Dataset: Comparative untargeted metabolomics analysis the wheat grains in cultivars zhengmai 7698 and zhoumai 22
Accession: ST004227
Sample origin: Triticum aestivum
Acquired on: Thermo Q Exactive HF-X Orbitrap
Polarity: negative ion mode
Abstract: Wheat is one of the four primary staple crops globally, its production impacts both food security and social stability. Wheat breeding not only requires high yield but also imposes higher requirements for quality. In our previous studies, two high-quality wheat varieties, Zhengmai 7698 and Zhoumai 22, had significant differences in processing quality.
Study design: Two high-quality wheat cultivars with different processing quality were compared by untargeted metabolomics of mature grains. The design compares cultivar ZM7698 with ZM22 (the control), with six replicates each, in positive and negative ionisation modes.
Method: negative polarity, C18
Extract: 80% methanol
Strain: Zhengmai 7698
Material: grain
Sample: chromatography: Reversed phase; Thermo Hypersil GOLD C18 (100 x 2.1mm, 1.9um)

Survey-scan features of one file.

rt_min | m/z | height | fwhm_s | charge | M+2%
11.73 | 830.7635 | 5.0e6 | 15 | 1 | -
11.73 | 671.5112 | 1.9e6 | 9 | 1 | -
11.73 | 572.8512 | 1.8e6 | 25 | - | -
11.73 | 635.8265 | 1.7e6 | 13 | - | -
11.73 | 636.8092 | 1.7e6 | 13 | - | -
11.73 | 601.8326 | 1.4e6 | 13 | - | -
11.73 | 799.7775 | 1.3e6 | 12 | - | -
11.73 | 960.7210 | 1.3e6 | 12 | - | -
11.73 | 778.7480 | 1.0e6 | 10 | - | -
11.74 | 741.5279 | 8.2e6 | 21 | - | -
11.74 | 762.7758 | 5.9e6 | 13 | 1 | -
11.74 | 304.9056 | 5.1e6 | 8 | - | -
11.74 | 438.8647 | 3.9e6 | 15 | - | -
11.74 | 506.8511 | 3.0e6 | 15 | - | -
11.74 | 855.5040 | 2.8e6 | 18 | 1 | -
11.74 | 174.9999 | 2.4e6 | 11 | - | -
11.74 | 304.9350 | 2.3e6 | 12 | - | -
11.74 | 800.5464 | 2.1e6 | 21 | - | -
11.74 | 674.8048 | 1.8e6 | 16 | - | -
11.74 | 925.5066 | 1.7e6 | 22 | - | -
11.74 | 765.7842 | 1.6e6 | 12 | - | -
11.74 | 892.7336 | 1.6e6 | 12 | - | -
11.74 | 174.9359 | 1.6e6 | 13 | - | -
11.74 | 731.7901 | 1.1e6 | 11 | - | -
11.75 | 174.9661 | 4.5e6 | 5 | - | -
11.75 | 865.5090 | 2.2e6 | 8 | - | -
11.75 | 987.4769 | 1.6e6 | 15 | - | -
11.75 | 666.8118 | 1.6e6 | 12 | - | -
11.75 | 580.8030 | 1.5e6 | 11 | - | -
11.75 | 822.5302 | 1.4e6 | 10 | 1 | -
11.75 | 304.8876 | 1.2e6 | 15 | - | -
11.75 | 419.8966 | 1.0e6 | 19 | - | -
11.76 | 304.8142 | 1.3e6 | 16 | - | -
11.76 | 852.7540 | 1.2e6 | 13 | - | -
11.76 | 824.7452 | 1.1e6 | 12 | - | -
11.76 | 870.4819 | 1.0e6 | 14 | 1 | -
11.77 | 435.8754 | 5.0e6 | 16 | - | -
11.77 | 174.9477 | 3.2e6 | 3 | - | -
11.77 | 744.5554 | 2.8e6 | 13 | 1 | -
11.77 | 538.8305 | 1.2e6 | 13 | - | -
11.77 | 567.8390 | 1.2e6 | 13 | - | -
11.78 | 784.7665 | 2.0e6 | 13 | 1 | 24
11.79 | 648.7909 | 3.7e6 | 11 | - | -
11.79 | 716.7785 | 3.1e6 | 13 | - | -
11.79 | 174.8349 | 1.1e6 | 8 | - | -
11.80 | 764.7796 | 1.2e6 | 20 | - | -
11.80 | 846.7353 | 1.1e6 | 12 | - | -
11.81 | 758.7646 | 1.1e6 | 15 | - | -
11.82 | 304.9059 | 3.4e6 | 6 | - | -
11.83 | 696.7936 | 1.3e6 | 25 | - | -
11.84 | 161.9474 | 3.1e6 | 2 | - | -
11.84 | 136.9088 | 1.7e6 | 13 | - | -
11.84 | 698.7955 | 1.2e6 | 13 | - | -
11.85 | 310.8576 | 3.5e6 | 9 | - | -
11.85 | 500.8489 | 2.8e6 | 8 | - | -
11.85 | 636.8258 | 1.5e6 | 6 | - | -
11.85 | 630.8061 | 1.5e6 | 9 | - | -
11.86 | 170.8701 | 8.0e6 | 9 | - | -
11.86 | 321.9042 | 5.6e6 | 6 | - | -
11.86 | 424.8435 | 5.5e6 | 10 | - | -
11.86 | 172.8672 | 5.5e6 | 8 | - | -
11.86 | 492.8312 | 4.7e6 | 10 | 1 | 37
11.86 | 560.8187 | 4.2e6 | 10 | 1 | 32
11.86 | 438.8794 | 3.3e6 | 6 | - | -
11.86 | 234.9116 | 2.6e6 | 6 | - | -
11.86 | 376.9088 | 2.5e6 | 6 | - | -
11.86 | 170.8325 | 2.4e6 | 5 | - | -
11.86 | 628.8065 | 2.3e6 | 18 | - | -
11.86 | 568.8386 | 2.1e6 | 6 | - | -
11.86 | 136.9678 | 2.1e6 | 8 | - | -
11.86 | 506.8691 | 2.1e6 | 5 | - | -
11.86 | 426.8394 | 1.9e6 | 8 | - | -
11.86 | 201.8888 | 1.9e6 | 5 | - | -
11.86 | 360.8634 | 1.8e6 | 4 | - | -
11.86 | 195.9529 | 1.6e6 | 4 | - | -
11.86 | 554.8017 | 1.5e6 | 11 | - | -
11.86 | 157.8622 | 1.4e6 | 5 | - | -
11.86 | 172.8296 | 1.4e6 | 5 | - | -
11.86 | 298.8784 | 1.4e6 | 7 | - | -
11.86 | 508.8044 | 1.2e6 | 6 | - | -
11.86 | 389.8921 | 1.2e6 | 7 | - | -
11.86 | 215.8682 | 1.1e6 | 4 | - | -
11.86 | 111.9741 | 1.1e6 | 5 | - | -
11.86 | 576.7924 | 1.1e6 | 9 | - | -
11.86 | 451.8626 | 1.0e6 | 7 | - | -
11.86 | 624.7871 | 1.0e6 | 12 | - | -
11.87 | 150.9471 | 8.2e6 | 6 | - | -
11.87 | 232.9146 | 7.5e6 | 7 | - | -
11.87 | 362.8729 | 6.7e6 | 9 | 1 | 37
11.87 | 308.9213 | 6.4e6 | 5 | - | -
11.87 | 430.8604 | 5.6e6 | 9 | 1 | 34
11.87 | 128.8770 | 5.4e6 | 8 | - | -
11.87 | 178.9624 | 4.4e6 | 6 | - | -
11.87 | 154.8976 | 4.4e6 | 4 | - | -
11.87 | 230.9047 | 3.6e6 | 4 | - | -
11.87 | 156.8947 | 3.0e6 | 4 | - | -
11.87 | 152.9442 | 2.9e6 | 6 | - | -
11.87 | 284.8565 | 2.8e6 | 4 | - | -
11.87 | 622.7895 | 2.2e6 | 12 | - | -
11.87 | 158.8460 | 2.1e6 | 4 | - | -
11.87 | 207.8364 | 1.9e6 | 3 | - | -
11.87 | 278.9077 | 1.8e6 | 6 | - | -
11.87 | 690.7772 | 1.8e6 | 16 | - | -
11.87 | 168.9337 | 1.7e6 | 4 | - | -
11.87 | 286.8537 | 1.7e6 | 4 | - | -
11.87 | 244.9405 | 1.6e6 | 5 | - | -
11.87 | 168.8354 | 1.6e6 | 5 | - | -
11.87 | 205.8393 | 1.6e6 | 3 | - | -
11.87 | 187.8605 | 1.5e6 | 4 | - | -
11.87 | 134.8936 | 1.5e6 | 5 | - | -
11.87 | 259.9338 | 1.4e6 | 7 | - | -
11.87 | 312.8550 | 1.3e6 | 10 | - | -
11.87 | 168.9196 | 1.2e6 | 6 | - | -
11.87 | 311.8758 | 1.2e6 | 4 | - | -
11.87 | 189.8575 | 1.2e6 | 3 | - | -
11.87 | 232.9018 | 1.1e6 | 5 | - | -
11.87 | 644.7806 | 1.1e6 | 9 | - | -
11.87 | 174.8643 | 1.0e6 | 8 | - | -
11.87 | 298.8930 | 1.0e6 | 4 | - | -
11.87 | 203.8859 | 1.0e6 | 5 | - | -
11.87 | 280.9049 | 1.0e6 | 8 | - | -
11.87 | 574.8548 | 1.0e6 | 5 | - | -
11.88 | 181.9168 | 1.4e6 | 5 | - | -
11.88 | 444.8967 | 1.4e6 | 6 | - | -
